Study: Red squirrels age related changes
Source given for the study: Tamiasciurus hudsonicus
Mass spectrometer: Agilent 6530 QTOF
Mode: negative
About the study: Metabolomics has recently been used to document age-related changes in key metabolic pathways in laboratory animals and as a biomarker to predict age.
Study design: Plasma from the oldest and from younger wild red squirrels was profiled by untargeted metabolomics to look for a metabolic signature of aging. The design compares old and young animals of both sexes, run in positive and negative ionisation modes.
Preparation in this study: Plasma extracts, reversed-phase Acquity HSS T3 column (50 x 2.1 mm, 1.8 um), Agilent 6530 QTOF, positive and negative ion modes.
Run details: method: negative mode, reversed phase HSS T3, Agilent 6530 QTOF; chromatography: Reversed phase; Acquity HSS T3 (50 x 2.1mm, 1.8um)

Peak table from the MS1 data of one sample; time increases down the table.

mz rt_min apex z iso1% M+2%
840.611 25.44 4.7e3 - - -
993.583 25.44 2.2e3 - - -
880.608 25.45 8.1e3 1 56 22
792.561 25.45 2.4e3 - - -
636.557 25.46 2.7e3 1 54 11
838.596 25.47 8.5e3 1 48 -
794.594 25.47 2.1e3 - - -
906.588 25.47 1.8e3 1 59 -
626.528 25.47 1.8e3 - - -
948.594 25.47 1.8e3 1 71 -
651.476 25.49 6.5e3 1 41 43
871.614 25.49 5.2e3 1 53 19
793.596 25.49 4.3e3 - - -
661.505 25.49 3.6e3 1 44 13
818.533 25.50 1.1e4 1 46 17
850.476 25.50 2.7e3 1 53 28
808.507 25.50 2.6e3 1 52 43
795.596 25.50 2.0e3 - - -
861.574 25.50 1.6e3 1 67 50
886.525 25.52 3.3e3 - - -
889.575 25.52 1.8e3 - - -
939.601 25.52 2.1e3 - - -
843.628 25.53 1.5e3 - - -
806.593 25.54 9.1e3 1 52 18
852.653 25.54 3.1e3 1 52 -
874.579 25.54 2.9e3 1 54 -
796.563 25.54 1.9e3 1 55 46
883.567 25.54 1.8e3 - - -
864.602 25.55 2.8e3 1 51 -
814.596 25.56 5.8e3 1 52 -
882.601 25.56 2.0e3 - - -
597.304 25.57 2.3e3 1 40 -
102.940 25.57 2.4e3 - - -
794.535 25.58 3.9e3 1 59 -
844.607 25.58 3.0e3 1 52 -
889.592 25.60 1.6e3 - - -
348.948 25.60 1.6e3 - - -
173.958 25.61 4.2e3 - - -
601.460 25.61 3.3e3 1 39 41
866.626 25.62 2.1e3 1 67 -
846.588 25.62 1.8e3 - - -
153.868 25.64 3.0e3 1 17 64
348.954 25.65 1.6e3 - - -
776.560 25.67 5.1e3 1 55 22
908.599 25.67 4.6e3 1 66 21
102.943 25.67 2.2e3 - - -
976.583 25.67 1.8e3 1 71 -
887.588 25.67 3.4e3 1 64 -
959.593 25.67 1.5e3 - - -
915.589 25.68 2.6e3 - - -
897.631 25.69 9.1e3 1 59 24
819.614 25.69 7.2e3 1 51 45
872.675 25.69 1.7e3 - - -
965.618 25.70 3.0e3 1 63 -
752.559 25.71 4.9e3 1 53 13
129.936 25.72 9.4e3 - - -
822.581 25.73 1.1e4 1 48 45
962.566 25.73 1.6e3 1 54 29
916.591 25.73 1.6e3 - - -
173.928 25.73 1.0e4 - - -
968.580 25.73 5.0e3 1 51 23
891.573 25.73 2.2e3 1 75 32
744.555 25.74 6.0e3 1 44 13
918.555 25.74 4.1e3 1 53 22
164.923 25.74 1.6e3 - - -
882.623 25.75 1.1e4 1 56 25
816.613 25.75 3.2e3 1 59 -
950.608 25.75 2.4e3 1 70 -
958.559 25.75 1.7e3 - - -
890.571 25.76 3.3e3 - - -
872.600 25.77 1.6e3 1 56 67
794.570 25.77 1.6e3 1 54 -
132.937 25.80 3.1e3 - - -
859.536 25.80 1.5e3 - - -
914.620 25.81 2.7e3 1 86 -
887.571 25.81 1.7e3 - - -
941.604 25.82 5.5e3 1 68 -
866.626 25.82 2.9e3 - - -
651.476 25.83 1.4e3 1 43 45
991.633 25.83 5.6e3 1 62 22
913.618 25.83 4.7e3 - - -
927.592 25.83 1.4e3 - - -
985.614 25.84 2.6e3 - - -
867.631 25.85 1.8e3 - - -
981.604 25.86 2.2e3 - - -
830.625 25.89 1.8e3 - - -
752.560 25.90 2.3e3 1 50 21
164.919 25.90 1.6e3 - - -
395.388 25.91 1.5e3 - - -
102.942 25.93 2.8e3 - - -
637.505 25.94 3.0e3 1 45 -
164.924 25.94 1.9e3 - - -
627.477 25.95 1.1e4 1 51 43
136.893 25.95 4.0e3 - - -
819.649 25.96 1.7e3 - - -
903.589 25.97 1.5e3 1 54 -
885.626 25.98 3.4e3 1 54 -
807.615 25.98 2.4e3 1 51 48
994.597 25.98 1.4e3 - - -
817.645 25.98 9.6e3 - - -
859.621 25.98 5.6e3 1 40 -
926.611 25.98 3.6e3 1 56 23
887.572 25.98 1.5e3 - - -
831.651 25.99 1.6e3 - - -
953.615 25.99 1.6e3 1 52 -
848.598 26.00 2.2e3 - - -
352.918 26.00 1.4e3 1 38 52
858.623 26.01 1.0e4 - - -
882.622 26.03 1.5e3 - - -
102.934 26.04 3.0e3 - - -
845.652 26.04 1.7e3 - - -
911.646 26.06 3.7e3 - - -
901.604 26.07 2.0e3 - - -
843.659 26.08 1.1e4 1 59 -
833.626 26.08 3.3e3 1 50 41
677.491 26.08 2.9e3 - - -
892.643 26.10 2.2e3 - - -
828.658 26.11 5.1e3 1 55 -
303.898 26.11 1.9e3 - - -
842.626 26.11 1.8e3 - - -
914.603 26.12 5.3e3 1 72 -
818.631 26.13 6.0e3 1 55 56
102.939 26.13 3.6e3 - - -
340.203 26.13 3.2e3 - - -
230.871 26.13 1.4e3 - - -
916.601 26.14 2.1e3 - - -
465.305 26.16 5.7e3 1 35 -
509.330 26.16 2.9e3 1 48 17
724.520 26.17 2.5e3 - - -
725.522 26.19 1.4e3 1 40 -
663.521 26.21 4.3e3 1 46 14
854.673 26.25 6.5e3 1 63 23
911.648 26.25 6.2e3 1 59 24
833.631 26.25 4.8e3 1 51 44
979.634 26.25 2.6e3 1 64 28
969.603 26.25 1.5e3 - - -
940.620 26.26 5.6e3 1 62 30
846.644 26.26 4.2e3 1 49 -
941.620 26.26 4.1e3 1 41 18
901.613 26.26 2.4e3 1 65 62
929.606 26.26 2.2e3 1 70 -
922.661 26.26 1.5e3 1 64 -
728.560 26.27 2.7e3 1 47 -
628.545 26.28 2.8e3 - - -
184.909 26.28 1.4e3 - - -
858.668 26.29 1.5e3 - - -
138.894 26.30 1.7e3 - - -
289.919 26.31 1.8e3 - - -
200.859 26.34 2.1e3 - - -
859.537 26.36 1.6e3 - - -
505.335 26.37 1.4e3 - - -
207.836 26.38 1.7e3 - - -
284.877 26.38 1.6e3 - - -
230.871 26.38 2.4e3 - - -
164.922 26.38 1.9e3 - - -
205.840 26.39 2.1e3 - - -
173.958 26.46 3.9e3 - - -
180.972 26.47 1.4e3 - - -
957.607 26.48 2.9e3 1 61 -
603.477 26.48 2.6e3 1 43 40
961.617 26.48 2.0e3 1 59 -
967.634 26.48 5.5e3 1 60 23
917.610 26.48 5.2e3 1 60 26
854.671 26.48 2.2e3 1 57 -
985.596 26.48 2.0e3 1 74 -
889.618 26.49 5.2e3 1 60 46
218.955 26.49 2.1e3 - - -
173.928 26.50 6.5e3 - - -
231.931 26.52 2.0e3 - - -
101.025 26.53 2.3e3 - - -
164.918 26.53 1.5e3 - - -
654.560 26.57 8.9e3 1 43 35
750.536 26.57 4.9e3 1 59 20
778.576 26.57 2.2e3 1 70 -
918.628 26.57 2.0e3 - - -
664.590 26.58 7.2e3 1 42 14
985.618 26.58 1.8e3 - - -
915.634 26.61 5.9e3 1 53 -
173.929 26.62 8.4e3 - - -
943.622 26.62 6.6e3 1 66 27
994.652 26.63 4.0e3 1 41 -
850.648 26.63 3.3e3 1 29 9
987.630 26.63 2.8e3 1 60 -
147.926 26.63 1.4e3 - - -
993.649 26.65 6.6e3 - - -
983.620 26.65 2.9e3 1 69 -
115.955 26.65 1.8e3 - - -
842.674 26.69 2.2e3 - - -
770.562 26.69 2.1e3 - - -
691.608 26.69 1.5e3 1 29 -
680.576 26.71 6.4e3 1 48 47
832.650 26.71 3.5e3 1 44 42
776.551 26.72 8.2e3 1 62 22
690.605 26.72 3.2e3 - - -
928.623 26.72 2.0e3 1 83 -
771.562 26.73 1.4e3 1 40 -
465.305 26.75 1.7e3 - - -
164.924 26.77 1.8e3 - - -
230.871 26.77 1.8e3 - - -
639.521 26.78 3.0e3 1 40 14
132.869 26.78 1.5e3 - - -
756.360 26.78 1.5e3 1 36 29
102.941 26.78 3.2e3 - - -
868.645 26.83 2.2e3 1 54 30
207.837 26.83 1.7e3 - - -
303.898 26.83 1.6e3 - - -
173.926 26.84 5.4e3 - - -
925.663 26.88 1.1e4 1 57 -
847.648 26.88 7.5e3 1 54 46
860.669 26.88 1.8e3 - - -
115.955 26.88 1.5e3 - - -
173.930 26.88 6.1e3 - - -
915.635 26.88 3.5e3 1 67 -
101.025 26.88 2.6e3 - - -
362.946 26.88 2.2e3 1 34 -
796.577 26.89 2.5e3 1 52 -
944.625 26.89 2.4e3 - - -
164.920 26.89 1.5e3 - - -
700.601 26.90 1.7e3 1 53 45
642.560 26.92 1.6e3 1 51 -
226.978 26.93 1.6e3 - - -
173.927 26.95 5.9e3 - - -
289.919 26.95 1.9e3 - - -
164.925 26.98 2.0e3 - - -
894.660 27.00 2.8e3 1 54 21
303.898 27.03 1.4e3 - - -
833.675 27.04 1.6e3 1 50 -
188.902 27.04 1.6e3 - - -
174.882 27.04 1.4e3 - - -
871.691 27.06 3.2e3 1 59 26
230.872 27.06 1.7e3 - - -
600.325 27.07 4.0e3 1 28 -
665.536 27.08 2.6e3 - - -
667.307 27.08 1.5e3 - - -
655.508 27.08 1.0e4 1 47 41
102.940 27.11 2.9e3 - - -
207.923 27.14 2.6e3 - - -
913.664 27.15 7.1e3 1 55 21
835.647 27.15 4.8e3 1 54 52
932.622 27.16 1.4e3 1 40 23
981.651 27.17 3.0e3 1 56 -
903.634 27.17 2.6e3 1 56 52
971.622 27.18 1.9e3 - - -
859.691 27.18 2.7e3 1 58 23
931.626 27.18 2.2e3 - - -
669.578 27.27 1.4e3 - - -
764.551 27.28 3.6e3 1 59 31
668.577 27.29 2.6e3 - - -
173.926 27.33 4.2e3 - - -
967.004 27.37 1.5e3 - - -
920.677 27.40 1.8e3 1 80 38
920.672 27.41 2.0e3 1 71 34
924.679 27.43 1.6e3 1 66 -
942.635 27.43 4.7e3 1 78 -
856.689 27.43 3.8e3 1 70 24
846.662 27.44 6.1e3 1 55 49
230.871 27.45 2.5e3 1 26 -
242.943 27.54 1.5e3 - - -
200.858 27.55 2.9e3 - - -
284.878 27.55 2.1e3 - - -
666.605 27.58 5.2e3 1 49 12
754.555 27.59 2.8e3 1 33 -
164.920 27.63 1.6e3 - - -
138.896 27.65 1.4e3 - - -
259.871 27.67 1.4e3 - - -
781.569 27.76 1.5e3 - - -
692.620 27.78 6.8e3 1 50 14
102.943 27.78 3.1e3 - - -
776.573 27.79 1.5e3 - - -
183.856 27.84 1.5e3 - - -
164.924 27.88 2.1e3 - - -
138.895 27.88 1.6e3 - - -
289.919 27.91 1.6e3 - - -
164.920 27.92 1.9e3 - - -
473.283 27.93 2.8e3 1 35 -
231.931 27.93 1.5e3 - - -
945.639 27.94 2.8e3 1 66 30
996.669 27.94 2.6e3 - - -
849.663 27.95 7.0e3 1 55 46
173.928 27.95 5.2e3 - - -
927.679 27.96 1.0e4 1 56 20
917.650 27.96 3.9e3 1 53 50
218.955 27.96 1.6e3 - - -
995.666 27.97 4.5e3 - - -
985.637 27.97 2.4e3 1 62 54
203.972 27.97 1.9e3 1 23 -
362.946 27.97 1.8e3 - - -
989.649 27.97 1.5e3 1 56 28
173.929 27.99 5.5e3 - - -
188.901 28.06 1.7e3 - - -
132.869 28.06 1.5e3 - - -
684.592 28.12 4.5e3 1 42 -
682.591 28.14 9.1e3 1 50 -
692.620 28.14 3.7e3 1 48 14
766.563 28.16 1.5e3 1 54 -
755.567 28.17 1.6e3 - - -
658.592 28.20 2.2e3 - - -
754.566 28.21 2.8e3 - - -
132.869 28.26 1.8e3 - - -
164.925 28.29 1.9e3 - - -
284.878 28.31 2.0e3 - - -
798.593 28.33 2.4e3 1 64 -
792.582 28.36 2.1e3 1 56 -
230.872 28.37 2.3e3 - - -
696.604 28.37 1.4e3 1 52 -
696.611 28.38 1.5e3 1 51 46
657.523 28.42 2.0e3 1 47 47
684.608 28.43 2.0e3 1 50 -
780.581 28.45 3.1e3 1 60 32
680.621 28.47 4.1e3 1 52 17
766.566 28.48 1.1e4 1 62 21
670.592 28.48 1.0e4 1 48 45
102.940 28.51 3.2e3 - - -
102.944 28.56 3.0e3 - - -
205.840 28.61 2.3e3 - - -
164.920 28.65 2.0e3 - - -
923.693 28.65 1.6e3 - - -
922.691 28.69 2.1e3 - - -
164.923 28.73 2.1e3 - - -
102.934 28.76 3.1e3 - - -
102.954 28.76 2.5e3 - - -
259.872 28.87 1.5e3 - - -
835.535 28.89 3.8e3 - - -
836.540 28.92 2.0e3 - - -
493.336 29.00 6.8e3 - - -
494.340 29.05 2.5e3 - - -
255.233 29.07 1.6e3 - - -
159.947 29.07 1.5e3 - - -
173.928 29.10 4.5e3 - - -
794.514 29.11 2.2e3 - - -
102.942 29.15 3.3e3 - - -
780.582 29.21 1.6e3 1 70 34
768.581 29.22 1.7e3 - - -
684.609 29.23 1.6e3 - - -
164.923 29.25 2.0e3 - - -
233.028 29.28 1.9e3 - - -
164.919 29.31 1.8e3 - - -
164.924 29.36 2.3e3 - - -
284.878 29.38 2.1e3 - - -
230.870 29.46 1.9e3 - - -
778.586 29.55 1.6e3 1 58 -
164.921 29.64 2.0e3 - - -
